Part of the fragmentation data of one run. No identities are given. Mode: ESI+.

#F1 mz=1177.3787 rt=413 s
# >20%
760.581, 834.595
# <20%
184.073, 758.567, 761.588, 762.588, 763.591, 782.566, 783.570, 784.577, 786.600, 798.597, 799.596, 808.587, 810.598, 811.597, 832.577, 833.588, 835.601, 1177.365

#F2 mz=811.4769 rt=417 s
# >20%
184.073, 185.076
# <20%
86.098, 125.000, 524.370, 525.372, 808.993

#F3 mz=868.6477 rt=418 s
# >20%
810.598
# <20%
184.073, 868.648

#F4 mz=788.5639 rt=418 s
# >20%
184.073, 185.077, 186.078
# <20%
86.098, 125.000, 525.373, 526.374, 786.075

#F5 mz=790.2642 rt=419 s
# >20%
184.073, 185.076, 186.077
# <20%
124.999, 187.082, 775.610, 776.608, 786.592, 787.594, 788.592

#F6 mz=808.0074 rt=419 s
# >20%
184.073, 786.598, 787.601, 788.605
# <20%
185.077, 749.510

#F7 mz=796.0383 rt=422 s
# >20%
184.074, 786.599, 787.602, 788.605
# <20%
185.077

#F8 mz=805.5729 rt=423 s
# >20%
786.595, 805.574
# <20%
184.074, 185.078, 502.329, 504.312, 504.351, 506.360, 521.299, 603.535, 622.511, 663.435, 664.266, 665.451, 746.508, 746.548, 758.587, 760.584, 765.475, 766.484, 782.558, 782.592, 783.560, 783.604, 784.590, 787.601, 788.626, 802.989

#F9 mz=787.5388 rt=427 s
# >20%
184.073, 185.076
# <20%
86.098, 125.000, 525.373, 785.073

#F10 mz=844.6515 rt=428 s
# >20%
786.599
# <20%
184.074, 844.650

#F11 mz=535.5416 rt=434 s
# >20%
264.269, 265.272, 517.517
# <20%
252.268, 253.271, 271.287, 282.279, 283.283, 505.513, 533.805

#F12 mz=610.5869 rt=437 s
# >20%
575.494, 610.587
# <20%
59.063, 263.239, 264.269, 283.266, 311.257, 312.262, 313.264, 314.283, 336.255, 336.270, 337.271, 338.278, 339.278, 339.294, 341.297, 516.506, 534.528, 552.529, 573.489, 574.501, 592.557, 593.502, 608.605, 608.633

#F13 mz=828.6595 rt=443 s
# >20%
184.073, 770.601
# <20%
185.077, 186.077, 385.272, 444.319, 648.598, 666.626, 687.559, 687.592, 768.508, 769.501, 772.574, 793.640, 810.660, 811.648

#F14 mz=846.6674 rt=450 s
# >20%
788.613, 846.657
# <20%
184.074

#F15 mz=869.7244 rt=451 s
# >20%
811.665
# <20%
184.073, 788.612, 810.599, 811.593, 869.716

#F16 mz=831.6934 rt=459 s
# >20%
184.073, 773.648, 831.690
# <20%
185.076, 813.685, 829.009

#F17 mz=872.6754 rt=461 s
# >20%
814.628
# <20%
184.073

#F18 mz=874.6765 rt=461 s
# >20%
874.666
# <20%
184.073, 399.240, 417.369, 423.281, 441.284, 467.369, 483.364, 557.384, 815.642, 816.635, 871.855

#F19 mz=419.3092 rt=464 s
# >20%
149.023, 314.971, 410.309, 419.314
# <20%
71.088, 127.152, 237.080, 262.258, 293.170, 359.019

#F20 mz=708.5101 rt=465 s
# >20%
551.329, 607.389, 663.446, 667.234, 708.508
# <20%
383.137, 439.197, 439.217, 495.269, 651.203

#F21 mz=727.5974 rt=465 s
# >20%
686.437, 727.592
# <20%
59.063, 184.071, 253.096, 494.975, 495.266, 686.481

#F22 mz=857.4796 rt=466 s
# >20%
799.660, 857.480
# <20%
116.967, 184.073, 195.035, 781.668

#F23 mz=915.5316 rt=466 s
# >20%
253.089, 721.504
# <20%
59.063, 195.036, 855.587, 857.465, 857.518, 857.646, 915.525

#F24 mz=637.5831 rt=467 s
# >20%
602.523
# <20%
337.275, 338.278, 339.290, 340.294, 601.519, 620.532

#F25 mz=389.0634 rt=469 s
# >20%
116.968, 195.037
# <20%
134.977, 152.991, 310.991, 371.058, 389.067

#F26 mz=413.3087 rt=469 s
# >20%
232.982, 293.005, 311.016, 404.307, 413.313
# <20%
118.923, 146.875, 148.889, 162.944, 162.952, 162.960, 250.994, 264.269, 294.199, 353.030, 396.272

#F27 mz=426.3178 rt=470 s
# >20%
264.271, 409.275, 426.320
# <20%
101.061, 162.948, 217.143, 222.024, 285.200, 383.159, 404.332, 409.421, 417.315

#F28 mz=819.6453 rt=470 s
# >20%
761.582, 819.658
# <20%
184.073, 185.077, 586.580, 604.594, 612.615, 626.574, 750.557, 760.552, 760.610, 761.527, 787.656, 790.115, 790.610, 792.553, 809.618, 809.657, 813.682

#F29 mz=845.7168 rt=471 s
# >20%
787.664
# <20%
184.074, 787.588, 845.715

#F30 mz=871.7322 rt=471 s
# >20%
813.681
# <20%
184.074, 871.731

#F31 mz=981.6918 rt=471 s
# >20%
787.665
# <20%
184.073, 981.691

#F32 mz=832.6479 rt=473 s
# >20%
774.634
# <20%
184.074, 612.606, 649.519, 652.624, 670.632, 691.598, 773.511, 787.672, 792.555, 803.118, 813.685

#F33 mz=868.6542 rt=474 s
# >20%
810.595, 868.665
# <20%
184.073, 812.623

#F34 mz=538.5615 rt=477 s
# >20%
59.064, 538.567
# <20%
59.091, 81.074, 195.034, 207.028, 223.068, 264.273, 265.272, 281.058, 283.046, 283.282, 300.299, 301.054, 328.969, 417.049, 478.471, 497.274, 503.288, 503.511, 520.496, 520.518, 521.406, 521.475, 521.499, 521.525

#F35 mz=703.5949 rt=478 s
# >20%
59.063, 184.073
# <20%
125.001, 429.375, 686.596, 701.330

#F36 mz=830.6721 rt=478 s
# >20%
772.613, 830.678
# <20%
184.073, 185.076, 186.078, 385.277, 647.495, 649.626, 650.634, 652.591, 653.609, 668.631, 689.576, 767.650, 771.477, 771.501, 777.593, 777.620, 787.672, 788.556, 809.655, 810.626, 813.686, 814.686, 824.641, 825.603, 825.628, 825.665

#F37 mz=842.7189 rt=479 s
# >20%
184.073, 784.580
# <20%
59.064, 185.078, 186.076, 264.269, 586.593, 604.594, 622.622, 630.999, 634.366, 652.611, 662.633, 680.644, 766.654, 783.572, 784.670, 786.605, 813.673, 824.687, 835.659, 837.656, 839.974

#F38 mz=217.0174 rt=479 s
# >20%
217.019
# <20%
55.055, 55.064, 83.052, 89.062, 98.974, 98.982, 111.044, 115.963, 129.056, 133.976, 155.070, 157.014, 157.974, 158.007, 173.081, 175.983, 193.988, 199.095

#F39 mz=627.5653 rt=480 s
# >20%
59.063, 627.560
# <20%
195.031, 327.260, 328.255, 353.283, 354.269, 355.280, 356.301, 383.322, 384.328, 409.323, 410.340, 522.455, 592.526, 609.603, 610.554

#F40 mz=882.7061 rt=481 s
# >20%
824.648
# <20%
184.072, 882.703

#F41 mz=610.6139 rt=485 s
# >20%
575.496, 610.616
# <20%
59.062, 219.210, 263.237, 311.267, 313.281, 337.275

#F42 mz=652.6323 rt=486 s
# >20%
652.632
# <20%
59.063, 137.133, 177.163, 195.042, 236.241, 263.238, 337.271, 339.288, 353.276, 354.151, 355.277, 355.296, 379.288, 381.301, 407.312, 409.332, 435.336, 547.466, 575.504, 576.567, 603.523, 603.535, 603.564, 617.509, 617.526, 617.550, 634.610

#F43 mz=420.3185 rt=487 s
# >20%
129.019, 157.011, 162.945, 185.080, 213.076, 264.265, 329.161, 403.235, 411.313, 420.317
# <20%
59.062, 111.005, 138.999, 139.008, 149.018, 171.132, 217.032, 217.040, 222.016, 259.150, 259.173, 273.101, 274.966, 322.994, 325.029, 325.047, 361.212, 406.465

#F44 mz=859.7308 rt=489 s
# >20%
801.680
# <20%
184.073, 783.668, 859.735

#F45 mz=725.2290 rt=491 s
# >20%
59.062, 603.027, 621.027, 621.052, 643.511, 643.531
# <20%
146.978, 195.035, 427.009, 603.011, 667.231

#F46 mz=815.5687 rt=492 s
# >20%
184.073, 195.036, 815.576
# <20%
116.968, 185.076, 186.076, 797.677

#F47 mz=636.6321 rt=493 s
# >20%
550.632, 601.522, 636.641
# <20%
59.063, 121.106, 137.136, 245.220, 252.270, 263.236, 264.267, 298.354, 313.275, 337.277, 339.292, 341.309, 384.315, 472.963, 539.399, 556.440, 578.591, 578.976, 601.559, 618.617, 618.647, 619.441, 619.546

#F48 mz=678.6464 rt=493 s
# >20%
678.648
# <20%
59.063, 237.225, 262.256, 263.233, 333.281, 339.283, 379.288, 381.301, 383.324, 407.314, 409.332, 426.386, 435.334, 440.419, 519.427, 545.468, 573.485, 580.536, 602.589, 620.596, 643.543, 660.603, 660.638, 661.431, 661.527, 661.569, 676.454

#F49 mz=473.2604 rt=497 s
# >20%
195.036, 237.084, 473.264
# <20%
59.062, 116.968, 217.018, 279.094, 404.296, 413.032, 413.316

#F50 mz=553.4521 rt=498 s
# >20%
553.456
# <20%
195.038, 268.948, 359.261, 433.033, 433.044, 493.040, 535.497, 535.521, 536.518, 536.559, 551.665, 551.852

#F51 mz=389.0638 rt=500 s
# >20%
116.969, 195.036, 371.053
# <20%
134.979, 152.989, 329.006, 389.065

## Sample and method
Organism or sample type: Homo sapiens
This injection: clinical group: no significant arthralgia, stayed on therapy; time: baseline; treatment: before aromatase inhibitor therapy; method: positive mode; material: serum
Project: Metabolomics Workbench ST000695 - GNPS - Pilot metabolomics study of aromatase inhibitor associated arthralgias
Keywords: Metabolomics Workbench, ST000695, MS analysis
